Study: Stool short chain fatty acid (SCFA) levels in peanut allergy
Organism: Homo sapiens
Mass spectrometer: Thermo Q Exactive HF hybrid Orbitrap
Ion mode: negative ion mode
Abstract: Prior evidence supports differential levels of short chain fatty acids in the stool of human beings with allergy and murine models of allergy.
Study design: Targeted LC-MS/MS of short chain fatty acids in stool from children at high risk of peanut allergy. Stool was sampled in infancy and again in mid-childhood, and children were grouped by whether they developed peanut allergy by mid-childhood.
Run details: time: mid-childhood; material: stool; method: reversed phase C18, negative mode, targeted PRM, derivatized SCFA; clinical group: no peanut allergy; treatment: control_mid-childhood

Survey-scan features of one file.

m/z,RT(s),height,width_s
202.0826,434,2.2e4,4
311.1376,434,2.1e4,2
282.0845,435,2.7e4,8
271.1316,435,2.5e4,1
167.0202,435,2.3e4,5
154.0402,435,3.0e4,2
253.1207,435,2.6e4,6
319.0799,435,2.1e4,2
159.0556,436,3.8e4,12
185.0675,436,3.1e4,12
284.1155,436,3.1e4,5
241.1207,436,3.0e4,9
281.0796,436,3.0e4,3
218.0568,436,2.9e4,7
369.1431,436,2.7e4,3
197.8074,436,4.9e4,6
195.8103,436,2.9e4,3
152.9245,436,2.1e4,3
371.9012,437,2.5e4,4
163.0255,438,3.2e4,3
189.0606,438,2.2e4,2
191.0762,438,3.0e4,12
182.0928,438,2.8e4,12
174.0301,438,4.8e4,9
197.0756,439,3.3e4,12
272.1267,439,3.0e4,6
212.9827,439,3.0e4,7
279.1213,439,2.5e4,2
187.0386,439,2.5e4,2
277.0094,439,3.4e4,24
268.0843,439,4.1e4,15
256.1204,439,2.7e4,13
202.0819,439,2.6e4,2
215.0338,439,2.6e4,4
300.1104,439,4.6e4,7
318.1321,439,3.7e4,8
346.1271,439,3.5e4,19
227.0573,439,3.4e4,7
177.0663,439,3.4e4,12
255.0736,439,3.3e4,3
214.1095,439,3.2e4,10
217.1091,439,3.2e4,7
281.0795,439,3.1e4,3
216.0775,439,3.1e4,9
231.0630,439,3.0e4,3
362.1482,439,2.8e4,4
263.1049,439,2.8e4,16
178.0251,439,2.7e4,2
357.1432,439,2.6e4,4
266.0795,439,2.6e4,5
205.0919,439,2.5e4,2
174.0247,439,2.5e4,5
154.9415,440,3.0e4,13
344.1114,440,3.2e4,6
321.1318,441,3.8e4,10
199.0388,441,3.7e4,17
276.0740,441,3.7e4,6
367.1274,441,3.5e4,5
167.0355,441,3.4e4,9
174.0499,441,2.9e4,10
180.0883,441,2.8e4,6
175.0982,441,2.6e4,3
214.1093,442,3.3e4,1
178.9483,442,2.8e4,6
173.0655,442,3.9e4,19
326.1010,442,3.5e4,13
409.0769,442,3.5e4,4
175.0506,442,2.8e4,2
182.0928,442,2.6e4,2
311.1375,442,2.6e4,6
187.0386,442,2.5e4,2
221.8002,442,3.8e4,6
180.9228,442,3.6e4,2
188.9325,442,2.2e4,2
354.1324,443,3.6e4,10
195.9765,443,3.5e4,5
198.0415,443,3.7e4,21
377.0661,443,3.1e4,3
282.0998,443,2.9e4,4
259.0012,443,2.2e4,2
185.0674,443,3.3e4,5
290.1009,443,3.0e4,7
329.1370,443,2.6e4,4
260.9164,444,3.4e4,7
283.1314,444,3.6e4,11
163.0252,444,4.1e4,7
200.0227,444,3.4e4,8
303.0849,444,2.9e4,3
302.1372,444,2.8e4,3
225.0548,444,2.8e4,3
156.0487,444,2.7e4,2
186.0436,445,2.9e4,4
324.1324,445,2.4e4,3
195.0599,445,2.3e4,3
202.0829,446,3.4e4,3
282.0845,446,3.1e4,6
241.0730,446,3.9e4,14
230.0783,446,2.9e4,4
300.1103,446,2.9e4,4
227.8941,446,3.0e4,4
293.1267,447,3.3e4,6
367.1275,447,3.2e4,5
151.0252,448,4.2e4,15
336.1218,448,3.8e4,15
249.0740,448,3.6e4,3
290.1009,448,3.5e4,3
254.1160,448,3.5e4,23
279.0848,448,3.4e4,20
276.0741,448,3.4e4,6
182.0928,448,3.3e4,5
238.0580,448,2.7e4,3
303.0848,448,4.1e4,2
255.0736,448,3.8e4,7
291.1111,448,3.5e4,12
305.1368,448,3.3e4,8
341.1117,448,3.3e4,1
334.1270,448,3.3e4,3
311.1375,448,3.1e4,5
227.0573,448,4.0e4,11
218.0568,448,3.9e4,13
154.0401,448,3.6e4,12
291.0849,448,3.6e4,10
175.0981,448,3.2e4,6
159.0556,449,3.8e4,6
175.0506,449,3.8e4,9
255.1100,449,3.7e4,3
335.1113,449,3.4e4,3
217.0496,449,3.2e4,1
244.9853,449,3.0e4,2
378.1434,449,3.6e4,3
156.0308,449,3.4e4,6
154.9415,449,3.3e4,5
271.1054,449,3.0e4,3
233.0870,450,4.2e4,36
231.0630,450,2.9e4,3
277.0944,450,4.8e4,19
273.0743,450,4.6e4,19
358.1273,450,4.2e4,9
278.1259,450,4.1e4,24
163.0253,450,4.0e4,2
283.1313,450,3.9e4,6
302.1372,450,3.8e4,4
230.0783,450,3.8e4,5
321.1317,450,3.7e4,10
281.0894,450,3.6e4,12
310.1424,450,3.6e4,5
185.0674,450,3.5e4,8
308.1002,450,3.4e4,8
318.1211,450,3.4e4,8
210.0628,450,3.4e4,10
365.1482,450,3.2e4,3
366.1434,450,3.2e4,4
295.1161,450,2.9e4,3
200.0824,450,2.9e4,3
263.1150,450,2.9e4,4
318.1321,451,4.6e4,17
322.1060,451,4.1e4,11
293.1265,451,3.0e4,8
251.0686,451,2.9e4,5
215.0765,451,3.1e4,3
236.9293,452,3.9e4,28
173.0655,453,3.0e4,2
211.0469,453,3.0e4,2
171.0767,453,2.8e4,3
178.9771,453,3.2e4,7
205.1090,453,3.2e4,2
232.9145,454,3.5e4,3
260.9164,454,3.1e4,5
191.0191,454,3.1e4,7
263.1150,454,2.6e4,2
187.0065,454,3.1e4,4
358.1273,454,3.1e4,2
291.0073,454,2.5e4,2
163.0253,455,4.4e4,2
185.0674,455,4.1e4,10
332.1115,455,4.1e4,20
199.0833,455,3.8e4,8
281.0893,455,3.8e4,2
352.1278,455,3.8e4,3
345.1318,455,3.7e4,3
299.1009,456,3.6e4,4
175.0506,456,3.4e4,6
256.1204,456,3.2e4,3
255.0736,456,3.2e4,4
231.0630,456,4.0e4,5
308.1002,456,3.9e4,4
276.0740,456,3.4e4,4
195.0599,456,3.3e4,6
154.9415,456,3.0e4,3
263.1049,456,3.0e4,6
258.0635,456,2.7e4,4
277.0094,456,3.9e4,15
253.1207,457,3.6e4,20
357.1432,457,3.6e4,17
251.0687,457,3.2e4,3
349.1170,457,3.1e4,3
249.0631,458,4.2e4,7
241.0499,458,4.0e4,42
358.1273,458,3.8e4,4
199.0831,458,3.5e4,5
